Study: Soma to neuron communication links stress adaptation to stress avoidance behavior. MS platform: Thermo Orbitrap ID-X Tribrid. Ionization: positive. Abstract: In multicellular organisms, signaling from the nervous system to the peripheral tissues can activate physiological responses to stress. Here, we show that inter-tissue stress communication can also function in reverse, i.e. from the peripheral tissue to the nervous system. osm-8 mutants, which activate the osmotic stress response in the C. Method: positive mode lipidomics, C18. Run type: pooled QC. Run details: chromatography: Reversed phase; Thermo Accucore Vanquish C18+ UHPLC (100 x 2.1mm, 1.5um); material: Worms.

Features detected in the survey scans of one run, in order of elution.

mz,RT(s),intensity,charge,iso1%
402.3940,296,9.2e5,1,23
339.3257,296,4.7e5,-,-
297.3151,296,4.1e5,-,-
552.4023,296,3.4e5,-,-
413.3048,296,3.0e5,-,-
455.3342,296,2.8e5,-,-
800.5436,297,9.5e5,1,45
295.2994,297,8.6e5,-,-
862.5588,297,8.2e5,1,49
400.3784,297,3.5e5,-,-
355.3206,297,3.4e5,-,-
284.2947,299,6.7e5,-,-
360.2320,299,6.0e5,-,-
844.5483,299,4.9e5,-,-
1087.1738,299,1.5e5,2,148
480.3446,300,6.8e5,-,-
412.4148,302,4.2e5,-,-
788.5435,303,3.9e5,1,48
458.3264,303,2.9e5,-,-
790.5228,303,2.0e5,1,72
529.3440,305,3.3e5,-,-
770.5329,305,1.9e5,1,52
510.3552,306,1.5e6,1,28
814.5590,306,1.4e6,1,49
432.3318,306,4.1e5,1,27
399.3255,306,2.0e5,-,-
402.2849,306,1.6e5,-,-
482.3603,308,4.8e5,-,-
824.5435,310,1.6e6,1,41
806.5333,310,7.3e5,1,45
776.5434,310,6.0e5,1,43
808.5495,310,3.1e5,1,40
716.4007,311,8.5e5,1,49
744.4321,311,8.0e5,1,60
757.4271,311,2.9e5,1,46
845.5519,311,2.7e5,-,-
617.9079,311,2.4e5,-,-
721.3562,311,1.8e5,-,-
1234.3073,311,1.6e5,2,184
617.6572,311,1.6e5,-,-
482.4313,311,1.5e5,-,-
1150.2353,313,7.8e5,1,43
766.8245,313,5.1e5,3,128
1150.7368,313,4.8e5,2,70
575.6212,313,3.3e5,2,58
823.2068,313,2.9e5,3,148
575.3703,313,2.4e5,2,113
618.1586,313,2.1e5,-,-
909.5659,313,1.5e5,-,-
355.2842,314,9.9e5,1,23
400.3419,314,4.3e5,-,-
377.2661,314,4.2e5,-,-
884.5642,314,3.8e5,-,-
868.5692,314,3.1e5,1,51
512.3943,314,3.1e5,-,-
330.2274,314,2.0e5,-,-
796.5484,316,4.5e5,1,53
864.5737,316,2.8e5,1,50
470.4201,316,1.9e5,-,-
746.4962,316,1.7e5,-,-
772.4910,317,2.8e5,1,49
758.5325,317,2.5e5,1,46
540.4983,319,1.7e6,1,38
866.5539,319,2.5e5,1,51
748.4906,319,2.1e5,1,41
412.3783,320,9.8e5,-,-
368.4249,320,9.6e5,1,25
819.0243,322,2.8e5,1,47
280.1623,322,2.8e5,-,-
359.3155,322,2.2e5,-,-
824.5220,322,2.1e5,-,-
767.4932,325,6.8e5,-,-
1150.7369,325,5.6e5,-,-
1149.7334,325,4.8e5,-,-
782.5326,325,3.4e5,1,52
767.8279,325,2.8e5,-,-
794.5326,326,3.2e5,1,63
261.1485,326,1.6e5,-,-
429.2398,326,1.6e5,-,-
279.1590,328,1.6e6,-,-
478.3889,328,1.0e6,1,30
379.2817,328,9.2e5,1,23
1065.1601,328,7.5e5,2,120
402.3576,328,6.9e5,1,26
710.4425,328,5.8e5,3,146
588.4466,328,5.3e5,1,37
492.4045,328,2.5e5,1,32
464.3731,328,2.4e5,-,-
533.3340,328,1.9e5,-,-
450.3575,328,1.7e5,-,-
830.5904,328,1.7e5,1,56
820.5483,329,1.8e6,1,51
860.5416,329,5.3e5,-,-
593.4020,329,2.8e5,-,-
846.5855,329,2.2e5,1,66
616.4779,329,2.0e5,-,-
772.5120,331,3.2e5,-,-
383.3306,331,2.7e5,-,-
786.5066,332,6.1e5,1,45
756.5030,332,2.2e5,-,-
